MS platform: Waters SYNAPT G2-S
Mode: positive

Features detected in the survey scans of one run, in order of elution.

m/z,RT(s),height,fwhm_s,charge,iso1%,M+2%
603.539,776,1.1e3,11,-,-,-
812.540,776,8.7e2,15,-,-,-
313.290,776,8.2e2,49,-,-,-
624.502,776,7.4e2,59,-,-,-
494.398,776,5.9e2,38,-,-,-
457.360,776,5.0e2,15,-,-,-
283.281,778,1.6e3,87,-,-,-
465.366,778,1.2e3,42,-,-,-
337.289,778,1.2e3,127,-,-,-
832.493,778,5.2e2,54,-,-,-
723.497,778,4.8e2,21,-,-,-
1188.473,780,2.7e3,19,1,41,-
679.443,780,1.2e3,68,-,-,-
887.545,780,9.8e2,15,-,-,-
701.420,780,5.9e2,40,-,-,-
673.505,780,5.2e2,38,-,-,-
732.537,780,5.1e2,21,-,-,-
590.421,780,5.1e2,30,-,-,-
594.762,784,3.3e3,31,-,-,-
737.491,784,1.5e3,47,-,-,-
767.645,784,1.5e3,26,-,-,-
813.532,784,1.2e3,17,-,-,-
600.464,784,6.4e2,15,-,-,-
371.339,784,6.1e2,28,-,-,-
881.490,784,5.4e2,75,-,-,-
883.674,784,5.3e2,13,-,-,-
240.252,786,2.0e3,25,-,-,-
927.697,786,1.4e3,34,-,-,-
643.523,786,1.2e3,36,-,-,-
910.513,786,6.1e2,51,-,-,-
584.475,786,5.3e2,36,-,-,-
907.505,788,1.1e3,60,1,60,-
621.492,788,8.7e2,76,-,-,-
911.707,788,8.1e2,30,-,-,-
663.449,788,8.1e2,78,-,-,-
701.429,788,6.7e2,55,-,-,-
628.499,788,6.5e2,25,-,-,-
403.332,788,6.1e2,13,-,-,-
151.117,788,5.7e2,19,-,-,-
502.379,788,5.2e2,34,-,-,-
672.523,788,5.0e2,13,-,-,-
325.231,788,4.8e2,15,-,-,-
285.352,790,3.1e3,42,1,10,-
641.511,790,1.9e3,112,-,-,-
595.263,790,1.6e3,36,2,60,-
512.422,790,1.3e3,17,-,-,-
601.481,790,9.3e2,60,-,-,-
649.513,790,8.2e2,51,-,-,-
648.503,790,7.6e2,51,-,-,-
628.477,790,7.2e2,32,-,-,-
799.564,790,6.2e2,36,-,-,-
785.501,790,6.1e2,34,-,-,-
672.501,790,4.8e2,21,-,-,-
611.349,792,9.3e3,17,1,43,11
771.595,792,1.2e3,17,-,-,-
901.520,792,1.2e3,61,-,-,-
363.325,792,1.1e3,27,-,-,-
634.329,792,9.6e2,13,-,-,-
407.349,792,8.0e2,34,-,-,-
251.066,792,6.8e2,33,-,-,-
740.626,792,6.6e2,48,-,-,-
833.563,792,5.9e2,21,-,-,-
644.493,792,5.5e2,25,-,-,-
343.244,792,5.1e2,43,-,-,-
633.328,795,2.1e3,17,1,30,-
513.378,795,1.7e3,19,-,-,-
926.513,795,9.9e2,27,-,-,-
912.714,795,6.0e2,82,-,-,-
657.505,795,5.3e2,34,-,-,-
479.381,797,8.7e2,46,1,48,-
439.353,797,6.8e2,51,-,-,-
900.508,797,6.5e2,47,-,-,-
468.384,797,6.2e2,13,-,-,-
1188.479,799,1.4e3,27,1,69,-
656.504,799,7.0e2,49,-,-,-
681.495,799,6.7e2,23,-,-,-
650.517,799,5.5e2,30,-,-,-
495.407,799,5.2e2,34,-,-,-
360.378,801,2.6e3,21,1,40,-
651.531,801,2.5e3,109,-,-,-
605.478,801,6.2e2,29,-,-,-
947.501,801,5.4e2,13,-,-,-
884.520,801,5.2e2,36,-,-,-
929.715,803,1.3e3,60,-,-,-
794.671,803,1.1e3,31,-,-,-
836.516,803,8.9e2,9,-,-,-
788.572,803,5.3e2,49,-,-,-
589.476,803,5.1e2,21,-,-,-
593.340,805,7.6e3,11,1,25,-
615.319,805,2.1e3,13,1,35,-
809.500,805,7.6e2,75,-,-,-
861.492,805,6.9e2,74,-,-,-
811.519,805,6.0e2,25,-,-,-
468.401,805,5.3e2,17,-,-,-
909.692,808,9.0e2,38,-,-,-
796.599,808,8.6e2,40,-,-,-
899.516,808,7.8e2,23,-,-,-
721.498,808,7.3e2,38,-,-,-
738.501,808,7.1e2,61,-,-,-
885.697,808,6.6e2,51,-,-,-
630.547,808,5.4e2,21,-,-,-
1151.657,808,5.1e2,40,-,-,-
925.682,808,4.9e2,55,-,-,-
663.457,810,7.5e2,19,-,-,-
888.555,810,6.3e2,38,-,-,-
385.359,810,6.1e2,43,-,-,-
385.287,810,5.6e2,29,-,-,-
927.508,810,5.0e2,23,-,-,-
601.519,812,9.6e3,133,1,43,-
928.706,812,1.3e3,31,-,-,-
620.778,812,7.2e2,29,2,119,-
644.526,812,6.6e2,36,-,-,-
883.492,812,5.9e2,15,-,-,-
605.547,812,5.1e2,13,-,-,-
343.246,812,4.8e2,53,-,-,-
599.504,814,1.1e4,113,-,-,-
338.359,814,9.4e2,38,-,-,-
491.381,814,8.7e2,95,-,-,-
908.511,814,8.5e2,45,-,-,-
883.521,814,8.1e2,34,-,-,-
311.273,814,7.2e2,51,-,-,-
857.505,814,6.2e2,13,-,-,-
873.592,814,5.1e2,53,-,-,-
133.086,816,3.2e3,38,-,-,-
617.513,816,2.1e3,89,1,52,-
737.494,816,1.3e3,31,-,-,-
384.348,816,1.1e3,74,-,-,-
702.532,816,1.0e3,27,-,-,-
613.518,816,6.7e2,57,-,-,-
913.723,816,5.8e2,29,-,-,-
441.331,816,5.4e2,78,-,-,-
679.454,816,5.4e2,15,-,-,-
805.566,816,5.2e2,36,-,-,-
161.081,818,1.1e4,36,1,12,-
643.527,818,1.4e3,73,1,46,-
620.781,818,9.9e2,30,-,-,-
430.399,818,9.2e2,13,-,-,-
926.530,818,9.0e2,15,-,-,-
844.593,818,7.7e2,43,1,50,-
595.266,818,6.6e2,25,-,-,-
629.477,818,6.5e2,34,-,-,-
964.773,818,6.1e2,43,-,-,-
786.511,818,5.6e2,78,-,-,-
633.330,822,1.8e3,21,-,-,-
652.534,822,1.4e3,40,-,-,-
614.485,822,1.0e3,43,-,-,-
658.508,822,1.0e3,42,-,-,-
576.470,822,7.9e2,49,-,-,-
941.496,822,7.6e2,51,-,-,-
950.776,822,7.5e2,55,-,-,-
943.670,822,7.4e2,33,-,-,-
521.519,822,6.9e2,53,-,-,-
301.303,822,6.3e2,15,-,-,-
656.501,822,6.0e2,11,-,-,-
648.502,822,5.1e2,43,-,-,-
637.469,822,5.1e2,47,-,-,-
549.419,822,5.0e2,49,-,-,-
947.484,824,1.2e3,34,-,-,-
877.527,824,6.9e2,49,-,-,-
883.679,824,6.3e2,44,-,-,-
179.091,824,5.8e2,46,-,-,-
279.251,826,9.9e2,65,-,-,-
682.551,826,5.4e2,27,-,-,-
628.480,826,5.1e2,15,-,-,-
911.525,828,7.8e2,19,-,-,-
649.504,828,6.8e2,40,-,-,-
724.499,828,5.8e2,38,-,-,-
256.283,828,5.0e2,23,-,-,-
594.342,830,1.8e3,11,-,-,-
615.321,830,1.7e3,11,-,-,-
615.498,830,1.1e3,78,-,-,-
663.315,830,6.6e2,19,-,-,-
613.482,830,6.0e2,110,-,-,-
590.486,830,5.7e2,57,-,-,-
796.597,830,5.1e2,21,-,-,-
625.363,833,1.2e4,15,1,28,8
647.344,833,4.1e3,13,1,29,12
886.533,833,3.6e3,87,-,-,-
812.529,833,2.3e3,44,-,-,-
794.674,833,1.5e3,38,1,52,-
620.491,833,1.5e3,85,-,-,-
928.711,833,1.4e3,9,-,-,-
810.511,833,1.3e3,72,1,43,-
837.531,833,1.3e3,65,-,-,-
783.487,833,1.2e3,40,-,-,-
772.604,833,1.1e3,95,1,45,-
899.490,833,9.4e2,40,-,-,-
792.657,833,9.0e2,57,-,-,-
482.413,833,8.0e2,57,-,-,-
369.369,833,7.9e2,25,-,-,-
605.546,833,7.5e2,40,-,-,-
653.542,833,7.0e2,40,-,-,-
400.391,833,7.0e2,27,-,-,-
878.531,833,6.9e2,15,-,-,-
947.777,833,6.8e2,47,-,-,-
280.116,833,6.8e2,69,-,-,-
912.542,833,6.5e2,41,-,-,-
832.493,833,6.1e2,30,-,-,-
953.727,833,6.1e2,42,-,-,-
710.513,833,6.1e2,21,1,68,-
